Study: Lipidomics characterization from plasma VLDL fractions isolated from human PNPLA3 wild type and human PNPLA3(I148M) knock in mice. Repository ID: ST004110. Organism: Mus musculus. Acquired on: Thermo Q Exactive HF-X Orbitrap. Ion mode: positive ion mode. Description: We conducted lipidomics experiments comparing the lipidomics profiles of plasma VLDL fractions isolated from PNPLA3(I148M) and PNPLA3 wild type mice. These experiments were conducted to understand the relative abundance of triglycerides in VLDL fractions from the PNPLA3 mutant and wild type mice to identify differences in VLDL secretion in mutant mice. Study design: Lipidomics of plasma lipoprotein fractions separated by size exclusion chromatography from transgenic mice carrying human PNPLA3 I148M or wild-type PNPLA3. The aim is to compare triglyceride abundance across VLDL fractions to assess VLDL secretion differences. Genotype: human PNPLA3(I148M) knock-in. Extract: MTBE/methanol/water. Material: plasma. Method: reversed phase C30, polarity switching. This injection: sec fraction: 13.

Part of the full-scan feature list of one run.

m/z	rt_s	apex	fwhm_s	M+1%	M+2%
240.1811	995	1.1e5	28	-	-
271.1766	996	1.3e5	71	-	-
233.1537	996	1.2e5	27	-	-
266.1386	996	1.1e5	4	-	-
327.2019	996	1.1e5	8	-	-
610.5198	996	1.6e5	12	-	-
275.1170	996	1.1e5	5	-	-
264.1811	996	1.0e5	8	-	-
365.1926	997	1.1e5	7	-	-
256.1908	997	1.0e5	4	-	-
216.1596	998	1.4e5	19	-	-
770.6909	998	1.1e5	11	-	-
407.3353	999	1.0e5	4	-	-
489.4785	999	1.0e5	12	-	-
294.9390	1000	1.8e5	217	-	-
381.1498	1000	1.1e5	28	-	-
770.5995	1001	1.1e5	10	-	-
606.6024	1001	1.1e5	6	-	-
506.5133	1002	1.8e5	111	-	-
1071.9407	1002	1.4e5	42	-	-
219.1241	1002	1.0e5	10	-	-
222.1715	1002	9.9e4	9	-	-
245.1363	1003	1.5e5	117	-	-
229.1048	1003	1.4e5	153	-	-
364.3056	1003	1.2e5	9	-	-
270.1559	1003	1.1e5	11	-	-
353.1933	1003	1.0e5	4	-	-
203.1504	1003	9.8e4	4	-	-
764.6408	1004	2.6e5	11	62	-
769.5953	1004	1.9e5	12	-	-
216.1458	1004	1.5e5	26	-	-
341.2300	1004	1.4e5	49	-	-
251.1255	1004	1.3e5	46	-	-
987.8948	1004	1.2e5	31	-	-
279.1578	1004	1.2e5	7	-	-
343.2458	1004	1.1e5	27	-	-
790.6536	1004	1.4e5	6	-	-
1000.9030	1004	1.3e5	38	-	-
430.3645	1004	1.2e5	26	-	-
293.1969	1004	1.1e5	6	-	-
